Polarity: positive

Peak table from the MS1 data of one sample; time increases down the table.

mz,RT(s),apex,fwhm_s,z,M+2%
647.634,1006,2.7e1,3,-,-
471.326,1006,2.3e1,3,-,-
338.335,1006,2.0e1,6,-,-
539.522,1006,2.0e1,3,-,-
566.562,1007,5.6e1,9,-,-
568.573,1007,5.5e1,12,1,-
582.594,1007,5.5e1,15,-,-
553.550,1007,2.9e1,6,-,-
652.670,1007,2.9e1,7,-,-
677.663,1007,2.0e1,7,-,-
112.088,1007,1.9e1,17,-,-
554.558,1007,3.6e1,8,-,-
618.586,1008,5.2e1,7,-,-
158.968,1008,4.4e1,7,-,-
593.583,1008,3.5e1,11,-,-
102.128,1008,2.9e1,41,-,-
149.026,1008,2.1e1,3,-,-
654.595,1008,2.0e1,5,-,-
708.734,1008,1.5e1,5,-,-
648.641,1008,4.8e1,6,-,-
534.501,1008,3.7e1,11,-,-
658.629,1008,3.3e1,5,-,-
551.537,1008,2.7e1,3,-,-
383.276,1008,2.0e1,15,-,-
170.094,1008,1.5e1,4,-,-
124.086,1008,1.2e1,8,-,-
618.597,1009,4.9e1,13,-,-
581.580,1009,3.6e1,3,-,-
666.685,1009,3.4e1,4,-,-
600.554,1009,3.3e1,5,-,-
681.712,1009,1.7e1,4,-,-
650.645,1009,5.5e1,3,-,-
562.529,1009,5.2e1,18,-,-
552.539,1009,4.9e1,5,-,-
567.569,1009,3.5e1,5,-,-
536.523,1009,3.4e1,5,-,-
469.926,1009,3.0e1,9,-,-
649.653,1009,2.4e1,8,-,-
572.505,1009,2.3e1,6,-,-
498.499,1009,2.2e1,15,-,-
520.475,1009,2.1e1,5,-,-
716.707,1009,2.0e1,4,-,-
595.592,1010,3.7e1,11,-,-
565.545,1010,3.2e1,6,-,-
730.715,1010,2.4e1,4,-,-
355.281,1010,2.2e1,5,-,-
508.932,1010,2.0e1,5,-,-
521.481,1010,1.8e1,5,-,-
572.520,1010,2.7e1,4,-,-
704.697,1010,2.6e1,11,-,-
633.608,1010,2.6e1,4,-,-
702.680,1010,2.6e1,5,-,-
565.557,1010,2.5e1,8,-,-
570.592,1010,2.4e1,7,-,-
149.931,1010,1.3e1,7,-,-
519.455,1010,1.2e1,5,-,-
647.622,1011,3.2e1,5,-,-
522.498,1011,2.5e1,3,-,-
532.488,1011,1.7e1,5,-,-
259.147,1011,1.6e1,5,-,-
397.292,1011,1.4e1,7,-,-
531.374,1011,1.2e1,6,-,-
742.729,1011,1.2e1,4,-,-
766.710,1011,1.1e1,4,-,-
574.529,1011,3.3e1,3,-,-
551.527,1011,2.7e1,6,-,-
560.515,1011,2.5e1,6,-,-
593.572,1012,4.3e1,5,-,-
638.661,1012,3.8e1,4,-,-
686.658,1012,2.7e1,8,-,-
508.484,1012,2.4e1,6,-,-
520.483,1012,2.1e1,6,-,-
720.718,1012,1.9e1,10,-,-
149.023,1012,1.8e1,8,-,-
625.530,1012,1.4e1,5,-,-
158.965,1012,5.2e1,6,-,-
568.584,1012,4.9e1,19,-,-
524.526,1012,2.9e1,4,-,-
601.545,1012,2.4e1,8,-,-
471.332,1012,2.1e1,6,-,-
527.529,1012,2.0e1,4,-,-
102.094,1012,1.9e1,5,-,-
682.636,1012,1.8e1,7,-,-
518.464,1012,1.7e1,5,-,-
605.890,1012,1.6e1,9,-,-
103.956,1012,1.3e1,4,-,-
554.559,1013,4.9e1,5,-,-
566.569,1013,4.8e1,4,-,-
648.650,1013,4.8e1,3,-,-
635.626,1013,3.2e1,5,-,-
579.564,1013,3.1e1,3,-,-
443.328,1013,2.8e1,14,-,-
600.541,1013,2.7e1,3,-,-
642.586,1013,2.6e1,5,-,-
629.571,1013,2.1e1,13,-,-
691.681,1013,1.9e1,4,-,-
534.491,1013,3.3e1,4,-,-
546.506,1013,2.6e1,4,-,-
821.534,1013,2.3e1,4,-,-
506.462,1013,2.0e1,8,-,-
559.382,1013,1.9e1,3,-,-
719.730,1013,1.8e1,5,-,-
528.555,1013,1.7e1,6,-,-
640.565,1014,2.3e1,3,-,-
569.585,1014,2.1e1,6,-,-
547.492,1014,2.0e1,12,-,-
663.465,1014,1.4e1,6,-,-
710.680,1014,1.4e1,4,-,-
509.471,1014,1.4e1,4,-,-
671.623,1014,1.4e1,6,-,-
136.019,1014,1.1e1,5,-,-
605.403,1014,1.1e1,3,-,-
610.620,1014,4.8e1,7,-,-
577.545,1014,3.6e1,3,-,-
692.710,1014,3.3e1,10,-,-
563.527,1014,2.9e1,6,-,-
544.117,1014,2.8e1,4,-,-
534.507,1014,2.7e1,5,-,-
575.526,1014,2.5e1,4,-,-
665.671,1014,2.4e1,9,-,-
495.467,1014,1.4e1,3,-,-
427.291,1015,4.9e1,14,-,-
229.142,1015,3.9e1,18,-,-
663.654,1015,3.0e1,7,-,-
146.982,1015,2.4e1,6,-,-
535.483,1015,1.9e1,7,-,-
186.151,1015,1.7e1,9,-,-
519.476,1015,1.3e1,5,-,-
103.959,1015,1.3e1,6,-,-
634.625,1015,5.5e1,28,-,-
550.180,1015,4.2e1,5,-,-
430.912,1015,3.5e1,17,-,-
304.976,1015,3.1e1,8,-,-
684.636,1015,2.6e1,5,-,-
613.553,1015,2.0e1,3,-,-
185.118,1015,1.3e1,3,-,-
391.286,1016,3.9e1,6,-,-
674.651,1016,3.5e1,6,-,-
355.287,1016,3.2e1,3,-,-
607.587,1016,2.8e1,5,-,-
257.138,1016,1.9e1,7,-,-
693.722,1016,1.5e1,4,-,-
628.578,1016,3.4e1,7,-,-
672.641,1016,3.3e1,8,-,-
581.584,1016,3.0e1,4,-,-
625.640,1016,2.2e1,5,-,-
217.106,1016,2.1e1,5,-,-
653.662,1016,1.9e1,3,-,-
457.296,1016,1.7e1,4,-,-
498.896,1016,1.5e1,15,-,-
648.643,1017,5.5e1,5,-,-
215.124,1017,3.7e1,10,-,-
652.673,1017,3.5e1,4,-,-
555.565,1017,2.5e1,20,-,-
484.488,1017,1.7e1,10,-,-
103.953,1017,1.2e1,4,-,-
590.562,1017,5.6e1,6,-,-
401.938,1017,3.3e1,6,-,-
520.473,1017,2.8e1,3,-,-
391.280,1017,2.8e1,4,-,-
621.621,1017,2.7e1,5,-,-
546.491,1017,2.6e1,5,-,-
631.583,1017,2.0e1,5,-,-
740.702,1017,1.2e1,5,-,-
713.652,1017,1.1e1,4,-,-
661.638,1018,2.7e1,6,-,-
645.618,1018,2.0e1,5,-,-
720.733,1018,1.7e1,4,-,-
326.874,1018,1.6e1,4,-,-
543.475,1018,1.4e1,4,-,-
492.453,1018,1.3e1,2,-,-
393.300,1018,3.6e1,7,-,-
591.553,1018,3.3e1,6,-,-
469.919,1018,2.8e1,9,-,-
664.660,1019,5.1e1,5,-,-
567.560,1019,4.0e1,10,-,-
631.592,1019,2.5e1,3,-,-
734.756,1019,1.6e1,5,-,-
640.686,1019,1.4e1,3,-,-
649.641,1019,3.8e1,4,-,-
605.573,1019,3.3e1,6,-,-
597.608,1019,3.1e1,2,-,-
573.498,1019,2.8e1,6,-,-
610.611,1020,4.4e1,5,-,-
668.611,1020,2.1e1,5,-,-
537.908,1020,1.7e1,3,-,-
236.977,1020,1.3e1,4,-,-
637.639,1020,2.7e1,5,-,-
689.688,1020,2.4e1,4,-,-
653.680,1020,1.6e1,5,-,-
715.687,1020,1.3e1,3,-,-
524.513,1021,4.4e1,8,-,-
510.492,1021,3.4e1,7,-,-
538.534,1021,5.6e1,4,1,-
624.635,1021,5.3e1,10,-,-
554.564,1021,5.2e1,7,-,-
536.512,1021,4.8e1,12,-,-
690.685,1021,4.3e1,6,1,-
579.569,1021,3.8e1,5,-,-
621.613,1021,3.2e1,4,-,-
686.661,1021,3.1e1,8,-,-
551.530,1021,2.8e1,8,-,-
496.485,1021,2.8e1,4,-,-
532.475,1021,2.5e1,3,-,-
146.981,1021,2.4e1,6,-,-
259.148,1021,1.3e1,7,-,-
779.495,1022,2.9e1,4,-,-
556.579,1022,2.6e1,6,-,-
600.539,1022,2.4e1,3,-,-
303.305,1022,4.3e1,3,-,-
593.400,1022,3.9e1,5,-,-
642.595,1022,3.4e1,8,-,-
561.502,1022,3.1e1,3,-,-
822.549,1022,2.3e1,3,-,-
519.467,1022,1.5e1,6,-,-
740.690,1022,1.4e1,3,-,-
193.162,1023,2.8e1,3,-,-
282.279,1023,2.6e1,3,-,-
197.977,1023,1.6e1,17,-,-
149.024,1023,1.4e1,6,-,-
672.650,1023,3.6e1,4,-,-
665.673,1023,3.0e1,5,-,-
714.695,1023,2.2e1,7,-,-
485.348,1023,2.0e1,9,-,-
659.636,1023,1.7e1,5,-,-
760.732,1023,1.7e1,4,-,-
746.738,1023,1.6e1,5,-,-
144.984,1024,5.3e1,28,-,-
660.633,1024,4.6e1,5,-,-
704.695,1024,3.4e1,5,-,-
217.102,1024,1.9e1,5,-,-
703.707,1024,1.5e1,4,-,-
462.842,1024,1.4e1,4,-,-
582.599,1024,4.9e1,5,-,-
574.535,1024,4.2e1,8,-,-
563.528,1024,3.9e1,9,-,-
577.543,1024,3.9e1,13,-,-
595.597,1024,3.6e1,7,-,-
656.603,1024,3.4e1,11,-,-
601.540,1024,3.1e1,6,-,-
589.535,1024,3.0e1,6,-,-
670.632,1024,2.7e1,11,-,-
645.599,1024,2.6e1,8,-,-
506.455,1024,2.3e1,4,-,-
640.665,1025,3.4e1,4,-,-
619.435,1025,3.2e1,6,-,-
515.344,1025,2.0e1,2,-,-
576.544,1025,5.5e1,3,-,-
562.527,1025,5.5e1,5,-,-
660.642,1025,5.3e1,5,-,-
593.579,1025,4.4e1,6,-,-
567.573,1025,4.0e1,7,-,-
182.192,1025,3.5e1,30,-,-
547.498,1025,2.5e1,7,-,-
558.503,1025,2.5e1,5,-,-
605.897,1025,2.2e1,7,-,-
649.524,1025,2.0e1,6,-,-
273.168,1026,5.0e1,5,-,-
540.549,1026,4.9e1,6,-,-
420.327,1026,3.6e1,3,-,-
570.586,1026,3.1e1,12,-,-
498.908,1026,2.8e1,5,-,-
566.885,1026,2.4e1,5,-,-
629.575,1026,2.4e1,12,-,-
693.723,1026,2.3e1,8,-,-
701.668,1026,2.2e1,5,-,-
450.374,1026,2.1e1,3,-,-
112.090,1026,2.0e1,6,-,-
877.829,1026,1.4e1,3,-,-
776.758,1026,1.2e1,5,-,-
522.498,1026,3.6e1,11,-,-
304.978,1026,3.5e1,8,-,-
539.528,1026,2.9e1,3,-,-
546.502,1026,2.8e1,6,-,-
508.479,1026,2.8e1,4,-,-
525.517,1026,2.6e1,15,-,-
492.454,1026,2.4e1,10,-,-
714.680,1026,2.3e1,5,-,-
554.565,1027,5.6e1,6,-,-
859.608,1027,4.8e1,12,1,-
614.562,1027,3.9e1,3,-,-
560.512,1027,3.4e1,13,-,-
522.509,1027,3.3e1,3,-,-
535.489,1027,2.7e1,6,-,-
684.629,1027,2.7e1,3,-,-
682.634,1027,2.6e1,7,-,-
391.292,1027,2.2e1,7,-,-
571.480,1027,2.2e1,7,-,-
651.533,1027,1.5e1,4,-,-
509.475,1027,1.4e1,5,-,-
702.676,1027,3.8e1,6,-,-
551.529,1027,3.6e1,8,-,-
649.644,1027,3.5e1,5,-,-
679.698,1027,3.1e1,2,-,-
427.290,1027,2.7e1,6,-,-
639.661,1027,2.3e1,6,-,-
667.694,1027,2.2e1,4,-,-
612.647,1027,2.2e1,4,-,-
527.529,1027,2.1e1,4,-,-
671.628,1027,2.0e1,7,-,-
715.699,1027,1.7e1,5,-,-
508.937,1027,1.7e1,12,-,-
678.678,1028,5.4e1,6,-,-
605.582,1028,4.6e1,15,-,-
572.515,1028,4.1e1,11,-,-
603.564,1028,3.3e1,4,-,-
611.614,1028,3.1e1,5,-,-
645.611,1028,2.8e1,4,-,-
730.717,1028,2.8e1,13,-,-
702.866,1028,2.4e1,5,-,-
186.149,1028,2.0e1,4,-,-
528.544,1028,2.0e1,7,-,-
507.462,1028,1.7e1,5,-,-
821.527,1028,1.5e1,3,-,-
505.452,1028,1.2e1,3,-,-
713.661,1028,1.2e1,5,-,-
147.936,1028,1.2e1,7,-,-
574.527,1028,4.4e1,7,-,-
549.515,1028,3.1e1,10,-,-
541.558,1028,2.2e1,4,-,-
544.478,1028,1.9e1,5,-,-
543.458,1028,1.5e1,5,-,-
304.298,1028,1.4e1,4,-,-
623.620,1029,5.0e1,7,-,-
548.519,1029,4.8e1,16,-,-
661.642,1029,3.8e1,6,-,-
575.522,1029,3.7e1,12,-,-
182.188,1029,3.4e1,4,-,-
626.568,1029,3.2e1,5,-,-
197.977,1029,2.5e1,4,-,-
570.480,1029,2.4e1,6,-,-
326.882,1029,2.0e1,3,-,-
186.153,1029,2.0e1,9,-,-
773.804,1029,1.8e1,5,-,-
530.465,1029,1.7e1,3,-,-
685.635,1029,1.4e1,4,-,-
429.309,1029,1.2e1,4,-,-
658.618,1029,4.8e1,12,-,-
621.617,1029,4.3e1,4,-,-
487.365,1029,3.9e1,9,-,-
734.770,1029,3.8e1,7,-,-
665.665,1029,3.6e1,8,-,-
584.605,1029,3.5e1,21,-,-
656.620,1029,3.3e1,13,-,-
532.483,1029,3.0e1,7,-,-
561.513,1029,2.8e1,9,-,-
726.684,1029,2.6e1,3,-,-
712.669,1029,2.0e1,7,-,-
511.490,1029,1.8e1,3,-,-
569.856,1029,1.7e1,7,-,-
691.478,1029,1.4e1,4,-,-
758.753,1029,1.2e1,4,-,-
553.546,1030,4.1e1,9,-,-
666.693,1030,3.6e1,6,-,-
619.589,1030,3.5e1,3,-,-
642.590,1030,3.4e1,6,-,-
732.733,1030,2.5e1,3,-,-
684.642,1030,2.2e1,4,-,-
383.281,1030,2.2e1,8,-,-
657.599,1030,1.9e1,5,-,-
149.934,1030,1.2e1,9,-,-
644.611,1030,5.3e1,25,-,-
536.513,1030,5.0e1,12,-,-
102.129,1030,3.2e1,29,-,-
539.525,1030,3.0e1,4,-,-
414.273,1030,2.5e1,5,-,-
585.503,1030,2.3e1,4,-,-
699.647,1030,2.3e1,4,-,-
509.470,1030,1.9e1,4,-,-
508.927,1030,1.5e1,5,-,-
540.542,1031,5.4e1,5,-,-
602.560,1031,5.1e1,22,-,-
534.496,1031,4.2e1,11,-,-
556.578,1031,2.8e1,7,-,-
562.528,1032,5.2e1,4,-,-
676.659,1032,4.8e1,5,-,-
635.626,1032,4.5e1,7,-,-
679.686,1032,3.3e1,8,-,-
670.620,1032,2.9e1,3,-,-
523.510,1032,2.3e1,3,-,-
528.545,1032,2.2e1,4,-,-
514.533,1032,2.0e1,8,-,-
554.437,1032,1.5e1,9,-,-
538.533,1032,5.5e1,7,-,-
579.560,1032,5.3e1,9,-,-
129.989,1032,4.6e1,51,-,-
692.700,1032,4.1e1,5,-,-
563.524,1032,3.6e1,8,-,-
560.523,1032,3.6e1,3,-,-
677.671,1032,3.4e1,9,-,-
625.646,1032,3.2e1,5,-,-
555.555,1032,2.4e1,5,-,-
689.673,1032,2.1e1,3,-,-
712.891,1032,1.3e1,5,-,-
567.564,1033,4.4e1,7,-,-
637.637,1033,4.3e1,3,-,-
570.596,1033,3.7e1,5,-,-
714.692,1033,2.8e1,6,-,-
587.532,1033,2.5e1,4,-,-
659.631,1033,2.4e1,5,-,-
